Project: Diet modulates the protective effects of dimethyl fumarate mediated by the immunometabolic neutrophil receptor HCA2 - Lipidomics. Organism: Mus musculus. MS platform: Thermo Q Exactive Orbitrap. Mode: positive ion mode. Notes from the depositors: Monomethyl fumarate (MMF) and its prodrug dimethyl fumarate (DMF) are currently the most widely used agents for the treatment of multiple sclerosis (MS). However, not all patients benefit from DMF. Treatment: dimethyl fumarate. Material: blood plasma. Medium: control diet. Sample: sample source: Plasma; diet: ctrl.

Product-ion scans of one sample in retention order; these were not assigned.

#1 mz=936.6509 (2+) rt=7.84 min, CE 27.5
133.086:157 158.916:35 177.113:46 177.896:42 195.414:37 232.352:36 242.554:41 287.150:43 309.280:999 310.283:168 969.866:57

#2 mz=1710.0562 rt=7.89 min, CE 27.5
129.194:96 139.915:83 140.312:94 146.982:215 155.525:121 191.240:97 210.943:130 241.031:136 312.605:153 502.861:176 511.077:193 645.487:999 646.498:354 769.495:207

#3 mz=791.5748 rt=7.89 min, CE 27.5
86.097:43 91.951:101 184.074:999 185.077:111 608.466:34

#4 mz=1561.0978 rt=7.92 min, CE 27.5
146.982:497 184.074:999 384.281:96 438.191:105 573.488:110 595.468:672 596.476:270 621.484:500 622.499:266 635.627:105 719.467:289 720.475:170 745.482:172 778.537:126 804.562:124 805.559:148 1120.372:93 1181.295:108

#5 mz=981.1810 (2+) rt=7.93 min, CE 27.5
146.102:48 147.264:48 149.000:60 150.982:59 178.768:70 211.416:68 234.999:75 309.279:999 309.309:90 310.284:222 337.777:73 1242.290:99 1399.057:111 1861.043:103

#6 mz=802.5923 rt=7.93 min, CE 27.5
57.070:32 86.097:394 95.086:34 146.982:848 184.074:214 313.275:107 487.224:61 597.489:95 619.471:999 743.468:148

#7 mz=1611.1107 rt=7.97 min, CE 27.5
146.982:931 184.074:241 195.629:98 198.090:141 225.387:97 248.621:99 281.328:103 532.313:108 599.508:246 621.489:937 622.495:465 645.489:999 646.494:751 745.487:378 746.490:265 769.482:253 770.488:207 804.552:263

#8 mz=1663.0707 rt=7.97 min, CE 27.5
145.252:37 146.982:446 156.596:46 184.074:234 184.485:45 188.473:46 202.032:41 241.364:57 356.411:66 361.098:58 595.469:82 599.508:199 621.487:999 622.495:81 745.477:387 804.548:331 808.652:83

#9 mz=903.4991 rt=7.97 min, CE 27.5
89.060:42 91.948:94 91.954:182 286.959:39 286.991:999 299.009:38 305.002:53 427.143:34 608.337:38 740.003:41 903.490:145

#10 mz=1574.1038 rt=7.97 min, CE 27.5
146.982:858 170.706:113 184.074:999 252.548:157 265.499:142 272.755:178 339.564:158 517.709:165 595.470:237 621.486:870 622.496:460 720.499:254 745.474:321 746.479:273 804.550:193 805.546:184 822.954:223 1081.895:241

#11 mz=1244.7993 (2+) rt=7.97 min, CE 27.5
174.072:222 179.321:192 201.022:189 278.582:243 334.548:279 355.004:248 521.393:298 621.486:999 718.896:307 779.244:350 804.556:438

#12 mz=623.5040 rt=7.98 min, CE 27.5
51.915:291 57.070:305 66.089:307 67.055:378 71.086:399 79.055:408 81.070:971 91.055:540 91.951:999 95.086:562 105.070:403 109.102:396 146.088:368 157.121:372 184.074:590 412.810:428 482.110:443

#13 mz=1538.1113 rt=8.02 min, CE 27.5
184.074:999

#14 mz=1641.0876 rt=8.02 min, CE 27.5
146.982:90 184.074:999 295.154:34 369.928:40 454.481:34 590.633:39 621.485:116 622.492:96 745.476:45 945.694:44 977.890:53 1223.834:49

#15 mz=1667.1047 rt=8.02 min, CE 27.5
125.000:42 146.982:38 184.074:999 621.486:47

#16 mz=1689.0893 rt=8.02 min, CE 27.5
120.764:42 146.982:607 154.223:52 184.074:164 239.607:64 315.057:80 599.511:294 600.509:125 621.487:999 622.492:520 645.500:97 745.479:416 746.489:107 804.559:231 888.027:98 1096.993:116

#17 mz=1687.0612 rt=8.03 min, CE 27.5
139.359:86 146.439:94 146.982:724 151.182:96 226.707:137 452.531:153 465.239:179 575.509:213 599.503:232 621.490:999 622.492:359 745.482:345 804.563:272 942.363:174 1128.333:199

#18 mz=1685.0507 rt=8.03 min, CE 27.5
135.949:176 145.299:178 146.982:999 164.777:205 169.807:203 215.302:221 225.713:250 230.353:234 245.641:267 311.329:284 335.324:269 366.802:274 471.063:301 517.719:304 621.495:913 685.249:300 764.240:299 804.553:447

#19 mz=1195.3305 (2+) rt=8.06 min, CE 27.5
284.372:31 494.714:31 599.506:206 600.509:79 619.480:46 621.487:999 622.492:308 623.500:40 745.480:494 745.605:42 746.480:152 804.555:564 805.556:190 1300.213:38 1319.217:44

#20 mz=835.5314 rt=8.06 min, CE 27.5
74.969:40 81.070:47 86.097:65 89.060:43 91.953:157 95.086:46 117.872:37 154.156:47 184.074:999 185.077:248 186.078:175 313.274:85 413.476:45 479.203:43 504.050:42 506.790:43 575.502:135

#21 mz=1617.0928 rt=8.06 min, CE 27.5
146.982:34 184.074:999 185.077:42 337.758:34 356.978:33 488.205:32 544.747:32 621.492:41 670.763:42 1400.688:38

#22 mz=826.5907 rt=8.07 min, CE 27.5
86.097:81 91.949:155 91.956:57 104.107:31 146.982:80 184.074:999 643.523:79

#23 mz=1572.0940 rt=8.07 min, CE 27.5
146.982:999 172.639:267 181.807:242 182.954:279 184.073:474 229.345:372 303.813:312 338.426:356 371.683:416 607.476:948 621.491:941 731.476:511 745.494:480 804.562:512 1400.748:462

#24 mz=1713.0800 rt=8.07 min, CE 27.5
121.371:153 146.982:695 184.073:242 188.962:195 198.982:218 330.421:245 388.815:254 621.487:999 622.497:735 623.505:318 645.487:399 745.480:455 746.501:408 1087.059:372

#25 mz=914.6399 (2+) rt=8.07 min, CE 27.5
133.086:176 147.484:31 189.835:34 199.760:33 202.507:33 221.416:37 272.290:53 280.716:42 309.280:999 309.398:54 310.284:222 779.932:51 1770.947:63

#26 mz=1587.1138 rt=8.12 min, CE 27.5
123.141:54 124.612:54 129.861:81 146.982:664 157.176:63 184.073:141 523.866:120 532.647:135 599.505:243 621.487:999 622.490:715 745.482:360 746.488:327 804.553:475 805.557:318

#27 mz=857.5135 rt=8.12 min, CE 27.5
86.097:36 95.086:37 184.074:774 185.078:77 265.009:35 283.020:999 575.504:142 597.486:43

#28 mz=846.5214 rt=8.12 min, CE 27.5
61.984:49 86.097:376 91.953:218 98.054:55 146.982:999 184.073:299 197.874:68 222.015:148 265.152:82 277.244:76 401.358:63 573.490:252 595.472:750 719.464:319 778.531:178

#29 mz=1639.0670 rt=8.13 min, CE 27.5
146.982:609 161.642:175 169.341:157 174.761:181 184.073:714 199.311:198 301.078:233 337.507:237 387.808:233 389.102:255 599.511:285 615.706:270 621.490:999 745.479:526

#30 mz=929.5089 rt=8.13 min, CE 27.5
87.044:55 91.950:218 146.982:59 286.991:999 287.021:87 309.280:76 470.210:50 929.509:154

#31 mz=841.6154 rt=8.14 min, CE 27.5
91.952:999 102.064:197 146.982:254 163.073:227 184.074:989 233.902:222 277.306:218 352.247:219 444.700:232 535.990:228

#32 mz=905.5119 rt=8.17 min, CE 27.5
86.097:31 89.060:36 91.951:132 146.982:31 286.959:37 286.991:999 305.001:75 309.281:39 461.203:55 477.095:31 722.521:47 905.521:224

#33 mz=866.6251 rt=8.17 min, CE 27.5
66.905:58 68.086:72 71.001:60 77.951:62 89.060:69 91.953:234 184.074:999 243.996:127 309.278:87 375.413:78 415.224:163 487.221:207 532.478:85 538.252:88 610.248:271 666.972:82

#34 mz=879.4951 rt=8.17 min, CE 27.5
89.060:64 91.953:142 145.123:33 146.982:59 286.991:999 305.002:61 309.279:44 412.395:36 496.156:39 625.012:41 696.503:54 879.498:211

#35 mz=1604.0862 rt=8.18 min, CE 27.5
119.932:54 146.983:91 154.534:60 155.315:54 164.614:76 169.803:66 171.446:57 171.981:57 184.074:999 321.114:91 349.475:84 351.207:83 1032.877:122 1227.291:124 1355.901:105

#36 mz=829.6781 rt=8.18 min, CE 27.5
86.097:446 87.100:61 89.060:37 91.948:37 91.954:65 93.070:33 95.086:43 146.982:941 147.986:36 184.074:606 624.504:145 645.488:135 646.491:999 770.481:121

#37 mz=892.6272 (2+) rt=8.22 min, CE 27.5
133.086:153 136.386:53 246.239:77 282.314:77 309.280:999 310.285:105 402.610:94 596.423:108 641.029:107 954.186:117 976.631:107 1306.475:103 1589.446:115 1647.543:114 1721.641:117

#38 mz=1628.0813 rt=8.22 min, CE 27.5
116.764:323 146.982:895 162.700:359 179.085:357 184.074:999 409.258:712 441.969:505 661.569:564 756.839:573 868.872:634 1008.306:683

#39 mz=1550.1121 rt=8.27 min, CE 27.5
133.971:86 144.976:78 146.982:190 155.172:95 184.074:999 193.017:98 309.553:136 438.206:146 582.041:163 975.787:188 1317.702:173

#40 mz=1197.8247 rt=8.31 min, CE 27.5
91.952:594 219.175:749 220.179:405 563.230:451 564.233:999 565.235:980 566.238:284 619.293:274 620.294:445 621.301:449 676.358:340 677.357:652 678.362:264 731.298:213 732.422:297 733.420:503 734.429:431 902.612:181

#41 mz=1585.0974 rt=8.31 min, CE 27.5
146.982:557 198.089:66 573.492:134 574.500:81 595.471:678 596.474:346 623.504:108 645.488:999 646.489:647 648.438:75 719.464:201 720.474:171 769.481:383 770.488:334 778.544:198 779.544:122 828.557:244 829.554:132

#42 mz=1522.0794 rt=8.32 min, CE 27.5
106.741:216 119.194:218 131.760:180 132.256:199 134.849:298 146.983:364 155.205:207 184.074:999 184.914:204 262.863:192 319.343:222 351.595:264 421.312:242 665.132:235 1028.687:240 1235.834:253 1377.607:245

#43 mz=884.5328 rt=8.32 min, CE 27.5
74.968:175 89.060:269 91.948:342 91.954:482 155.055:204 184.074:999 236.751:223

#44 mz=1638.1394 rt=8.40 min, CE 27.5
125.000:30 184.074:999 646.493:39 647.499:36

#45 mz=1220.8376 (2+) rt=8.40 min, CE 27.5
184.074:999 233.765:42 578.047:56 608.737:55 623.502:52 645.487:555 646.494:189 709.300:56 769.480:274 770.485:86 806.571:129 828.558:137 829.560:60 1333.439:65 1667.730:64

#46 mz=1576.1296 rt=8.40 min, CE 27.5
125.000:31 184.074:999 185.077:53

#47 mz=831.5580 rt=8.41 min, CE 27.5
77.094:44 86.097:286 87.100:72 90.056:40 91.954:164 120.924:44 146.982:489 148.986:103 184.074:999 279.808:48 646.492:110 647.492:166 648.498:475 704.893:51 752.222:50 772.482:90 827.297:48

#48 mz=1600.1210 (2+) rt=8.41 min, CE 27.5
222.724:441 272.590:464 326.228:551 420.929:568 645.487:999 769.478:805 828.565:958 1083.424:648 1198.267:705

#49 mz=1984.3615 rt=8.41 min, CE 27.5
184.074:999 198.089:64 478.331:68 550.332:66

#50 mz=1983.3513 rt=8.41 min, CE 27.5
184.074:999 198.089:117 425.330:54 442.641:52 478.332:159 550.333:87 678.882:66 716.451:95 718.947:69 1296.443:70 1532.208:71

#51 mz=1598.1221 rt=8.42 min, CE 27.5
123.558:98 131.237:98 135.843:90 153.416:105 184.074:999 305.122:126 347.004:145 964.330:235 1211.826:205

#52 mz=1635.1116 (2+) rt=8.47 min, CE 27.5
623.506:103 624.510:50 645.488:999 646.491:522 769.481:590 770.484:337 828.554:488 829.557:320

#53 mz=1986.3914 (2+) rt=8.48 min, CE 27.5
513.237:33 542.492:287 543.494:74 623.510:73 624.507:33 645.488:999 646.490:314 647.494:45 666.486:402 667.487:89 725.560:280 726.558:78 769.480:759 770.484:203 820.584:37 828.554:851 829.558:282 830.558:31

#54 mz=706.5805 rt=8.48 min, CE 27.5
86.097:36 184.074:999 185.078:107 186.078:94

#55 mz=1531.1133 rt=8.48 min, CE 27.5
146.982:244 198.091:41 220.835:32 327.978:33 358.076:30 474.223:32 528.347:32 542.493:999 600.031:30 623.502:38 645.487:597 666.486:837 725.559:277 769.479:239 828.550:107 910.550:35 1034.562:33 1479.477:36

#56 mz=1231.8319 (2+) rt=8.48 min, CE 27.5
623.507:88 624.510:37 645.488:999 646.490:294 769.481:452 770.483:156 828.555:330 829.555:131

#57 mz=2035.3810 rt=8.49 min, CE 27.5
184.074:724 198.089:600 202.223:254 229.533:226 298.551:260 303.902:248 309.915:289 352.363:265 373.604:224 433.440:264 478.332:999 542.499:279 550.335:879 563.163:303 645.485:621 646.498:528 844.512:328 969.499:315

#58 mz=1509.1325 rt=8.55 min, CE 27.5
125.000:35 184.074:999

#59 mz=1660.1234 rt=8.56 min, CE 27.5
146.982:287 198.089:67 513.240:52 623.502:94 645.488:981 649.522:105 671.503:999 671.619:31 769.481:356 795.496:346 828.554:167 854.571:163

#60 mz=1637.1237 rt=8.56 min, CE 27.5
125.000:39 146.982:193 184.074:999 198.089:62 550.333:37 623.509:42 624.514:46 645.487:393 646.490:341 647.493:171 648.500:63 671.505:75 769.485:111 770.486:126 771.488:76 828.553:59 829.562:62 830.556:44

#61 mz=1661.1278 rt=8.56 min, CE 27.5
146.982:475 198.089:92 513.239:67 623.505:112 624.507:76 645.487:988 646.490:563 649.520:115 671.503:999 672.506:570 769.481:377 770.485:240 795.496:330 796.499:202 828.554:170 829.556:117 854.569:186 855.574:117

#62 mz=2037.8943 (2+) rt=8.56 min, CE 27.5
623.508:93 645.488:999 646.493:263 769.480:617 770.485:201 771.482:35 828.554:759 829.557:234 1423.268:41 1475.138:32 1788.542:35 1883.890:37 2335.353:45

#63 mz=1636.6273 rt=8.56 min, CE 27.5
146.982:364 184.074:748 198.089:77 550.330:74 623.505:106 624.511:116 625.517:44 645.488:889 646.491:999 647.493:375 671.505:107 769.482:303 770.485:312 771.487:215 795.495:58 828.554:172 829.555:168 830.565:94

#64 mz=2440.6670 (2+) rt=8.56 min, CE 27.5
377.441:57 553.207:82 594.571:71 645.487:936 646.491:213 671.506:96 769.480:754 770.487:197 828.554:999 829.561:174 851.892:74 863.693:74 1099.738:76 3776.923:100

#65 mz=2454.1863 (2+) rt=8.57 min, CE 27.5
623.509:85 645.488:999 646.491:300 650.520:66 671.506:200 672.504:72 769.477:673 770.479:215 795.508:136 828.554:815 829.561:331 830.565:81 854.571:233 855.578:99 1634.125:71 3303.463:84 3964.844:71 4605.061:62

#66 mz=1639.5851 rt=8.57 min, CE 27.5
125.000:34 184.074:999 185.077:59

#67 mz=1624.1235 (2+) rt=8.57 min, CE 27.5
478.327:97 479.339:91 542.491:132 550.331:244 623.501:116 645.489:999 646.492:330 769.478:456 770.488:295 806.565:179 807.575:154 828.553:601 829.562:307 1608.798:95 2428.886:128 2462.537:106 2627.439:100 3035.021:122

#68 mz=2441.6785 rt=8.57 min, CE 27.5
184.073:111 198.088:76 528.317:50 542.416:46 623.506:110 645.488:999 646.490:315 647.499:66 671.505:58 769.481:364 770.490:219 795.485:63 828.551:332 829.554:201 854.565:65 861.617:52 1303.371:72 2349.521:57

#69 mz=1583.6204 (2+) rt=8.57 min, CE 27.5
237.841:53 542.492:426 543.495:138 623.503:78 645.488:999 646.491:445 666.487:630 667.490:144 701.551:80 725.560:338 726.564:137 769.479:693 770.488:250 771.492:85 828.552:731 829.562:382 2162.195:101 2797.804:91

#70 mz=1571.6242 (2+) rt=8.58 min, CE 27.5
293.587:256 327.394:251 433.886:256 502.823:294 539.765:250 542.496:698 645.490:999 646.491:639 666.486:706 667.487:451 725.556:419 769.482:822 770.477:499 806.569:542 828.558:950 833.595:429 834.592:351

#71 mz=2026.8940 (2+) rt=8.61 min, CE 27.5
345.170:156 542.486:259 550.326:179 645.489:999 646.494:554 667.486:217 671.506:615 672.510:455 701.558:360 769.482:767 770.480:299 795.494:368 828.558:701 829.551:381 854.576:679 855.569:310 3865.433:303

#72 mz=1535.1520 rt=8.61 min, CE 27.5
125.000:33 184.074:999

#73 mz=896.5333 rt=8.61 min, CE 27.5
86.097:267 89.060:36 91.950:234 91.957:45 146.982:404 508.011:34 513.232:46 623.503:71 645.381:40 645.487:999 701.559:40 769.480:281 828.555:122

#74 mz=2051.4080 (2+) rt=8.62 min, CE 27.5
577.570:130 645.488:999 646.488:390 671.505:410 672.511:141 701.563:193 760.636:142 769.481:708 770.485:230 795.497:224 796.507:100 828.557:700 829.555:381 854.565:211 855.575:124 1507.610:72 2083.232:77 3079.479:74
